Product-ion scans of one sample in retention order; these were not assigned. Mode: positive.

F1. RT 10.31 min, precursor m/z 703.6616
92.0596:339 126.0959:236 129.9841:212 158.9640:321 169.8341:240 221.1363:245 226.9529:999 228.7428:250 244.8550:231 274.0931:226 277.1884:217 279.1861:212 296.8618:207 298.8535:222 331.2209:231 360.3290:212 362.9277:462 403.2771:212 404.1846:311 430.2286:264 430.9147:768 432.9196:278 438.0933:226 498.8995:674 525.9155:222 571.2702:603 572.2730:533 614.3253:222 632.3927:240 633.4789:212 635.8600:212 700.3679:212 700.5283:226 701.3905:259 701.4935:528 701.5701:283

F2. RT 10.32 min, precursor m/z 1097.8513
158.9724:80 159.9699:83 226.9527:80 266.1013:74 307.0299:87 313.1580:85 314.2752:89 332.9141:76 355.0831:76 430.9199:118 482.7755:76 494.5593:80 517.2905:78 541.2988:83 547.0264:82 548.2832:178 549.2844:999 549.3552:133 549.4303:80 550.2897:487 551.2774:76 566.8981:76 572.2736:85 592.3187:80 592.4257:102 614.3795:78 628.8451:80 634.3807:83 647.2548:89 660.8924:78 666.8650:91 707.3937:82 734.4933:83 893.2664:87 909.3831:87 934.5579:114

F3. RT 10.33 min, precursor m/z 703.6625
77.9866:101 123.0754:93 135.9791:83 151.1166:120 158.9627:156 161.0563:101 180.1026:84 207.1731:93 226.9509:648 228.9563:93 236.1320:90 243.1702:81 292.2686:93 294.9312:81 297.2389:83 320.8701:108 362.9262:251 388.3144:117 417.1839:88 430.9148:999 431.9196:174 432.9606:101 466.5368:99 498.9073:277 539.6424:92 566.8826:164 571.2742:138 572.2717:146 621.4569:111 634.8787:90 673.4661:90 675.6178:84 700.4230:223 700.5043:129 701.4046:181 701.4928:117

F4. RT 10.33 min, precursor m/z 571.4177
135.0526:629 150.9943:531 158.9748:580 167.1145:654 173.1483:616 204.1485:543 214.1560:555 219.0492:616 219.1405:616 226.9543:691 235.1312:678 240.9012:567 263.2138:543 268.2965:518 272.1955:555 279.1904:913 280.1976:531 282.2780:777 293.2082:531 300.2966:543 317.2166:555 360.3703:629 363.9296:531 380.0233:666 432.3647:531 447.7493:567 483.2934:715 502.2945:555 507.1490:629 534.2894:531 548.2599:543 549.3320:580 568.4068:999 568.4527:592 569.3129:715 569.3779:937

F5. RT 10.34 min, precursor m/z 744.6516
144.0826:82 145.0492:85 242.9251:165 270.3145:87 279.1996:92 288.9377:94 325.2403:92 336.9267:80 360.3287:87 371.1888:92 411.5016:87 413.2592:100 417.2652:94 418.2901:87 421.2865:80 439.2474:127 448.2505:80 466.5288:116 480.3451:82 488.2520:179 490.2629:130 494.5662:83 540.8680:80 575.4191:80 589.3487:89 605.4407:114 628.7748:85 656.5716:80 673.5765:87 693.3460:127 709.3749:999 716.4378:89 740.4977:121 740.6603:134 741.5053:147 742.4876:145

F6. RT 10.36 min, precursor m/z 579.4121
405.2093:33 420.2279:118 421.2354:139 422.2376:50 433.2311:38 434.2475:31 452.2202:118 453.2241:34 454.2172:30 461.2344:67 463.1728:65 475.2468:44 476.2527:41 477.1911:39 477.2598:49 478.2346:53 487.2167:34 488.2207:64 489.2198:32 492.2137:62 502.2372:41 503.2434:999 504.2447:497 505.2451:92 507.2744:128 508.2727:64 533.2548:60 535.2703:505 536.2731:254 537.2791:66 547.2700:31 551.2664:204 552.2669:58 561.2513:86 576.4023:43 577.4356:46

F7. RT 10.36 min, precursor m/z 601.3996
146.1175:710 147.1246:529 150.0618:554 158.9686:481 163.1107:542 183.2162:517 198.1407:734 221.1391:542 226.9539:614 235.0906:542 263.1331:529 309.2476:602 320.8772:505 330.2338:638 333.2988:494 334.8153:542 340.1451:505 344.2302:638 346.2376:517 347.2121:577 350.2292:686 362.9282:987 363.2656:494 416.7695:517 430.9118:830 490.4365:638 499.1644:878 534.2066:554 562.3541:517 566.8990:494 572.5303:542 598.3958:999 599.2584:638 599.3799:577 599.4291:686 601.4041:758

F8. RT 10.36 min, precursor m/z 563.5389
115.1139:295 133.0668:340 139.1107:250 145.0659:269 149.1321:519 158.9634:640 219.1759:404 226.9507:999 228.9533:256 239.1995:282 262.2559:256 271.2050:288 284.2892:327 286.2383:256 288.9309:513 294.2482:275 294.9379:410 310.3122:327 313.2828:295 349.2393:333 362.9264:967 382.2670:384 430.9118:583 431.9800:307 461.1911:263 493.2650:269 493.4126:256 494.3837:263 503.2414:282 527.4540:256 529.8466:359 548.5010:371 560.4778:288 561.3732:423 561.4188:487 561.5806:307

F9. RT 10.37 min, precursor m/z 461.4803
125.0879:500 129.8728:581 177.0635:453 189.0852:593 192.9489:557 218.1049:488 226.9515:999 277.3406:407 292.1257:488 295.1192:535 329.2464:418 343.2558:430 397.2143:488 413.0166:418 414.3845:453 414.7774:488 416.6883:535 458.4306:418 458.4604:430 458.8354:732

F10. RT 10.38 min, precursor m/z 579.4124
207.0873:55 226.9496:130 419.2281:72 420.2309:151 421.2369:164 422.2397:146 434.2425:64 447.2299:73 452.2166:64 453.2236:111 475.2527:85 477.2644:77 478.2390:136 487.2138:68 489.2158:58 492.2129:86 502.2333:59 503.2440:999 504.2458:456 505.2507:173 506.2714:64 507.2731:169 508.2740:71 520.2440:78 533.2405:69 535.2709:659 536.2714:179 537.2792:103 551.2612:222 552.2674:77 576.4210:140 577.3626:83 577.3704:67 577.4129:97 577.4229:58 579.4205:136

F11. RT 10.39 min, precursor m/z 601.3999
158.9623:388 162.1085:380 193.1121:349 277.0690:404 278.2195:317 285.2363:602 294.9313:301 295.1364:309 303.1928:301 304.6670:373 332.9140:309 345.1501:293 345.2758:325 362.9321:452 368.0598:317 389.8648:301 400.7675:309 466.3116:325 466.8317:301 474.2380:357 495.2691:357 504.2095:357 532.8693:333 546.5236:357 551.2598:365 557.2370:301 566.2727:388 566.4100:309 567.2959:452 571.3361:325 598.3055:999 598.3950:341 598.6110:388 599.3154:507 599.3441:587 599.4021:341

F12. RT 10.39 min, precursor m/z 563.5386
93.0703:237 142.9576:316 158.9654:687 201.1518:188 203.9041:193 208.1739:203 220.9380:262 226.9494:999 239.1472:193 265.1640:208 265.2709:188 275.1976:188 279.1930:188 294.8937:232 294.9381:297 307.1888:415 313.2776:277 343.1310:188 362.9247:737 372.2554:188 430.9116:771 447.2270:208 460.3797:188 466.5437:232 477.3412:198 493.4369:203 495.3842:222 504.2452:218 520.5855:208 534.2570:188 549.4569:218 560.3146:262 560.3743:257 561.2337:213 561.3299:391 561.3890:312

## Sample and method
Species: Cyanobacteria
Mass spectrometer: maXis
Preparation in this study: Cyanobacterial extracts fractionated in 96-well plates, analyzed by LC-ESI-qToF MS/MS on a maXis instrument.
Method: LC-ESI-qToF MS/MS, maXis
Project: Cyanobacteria
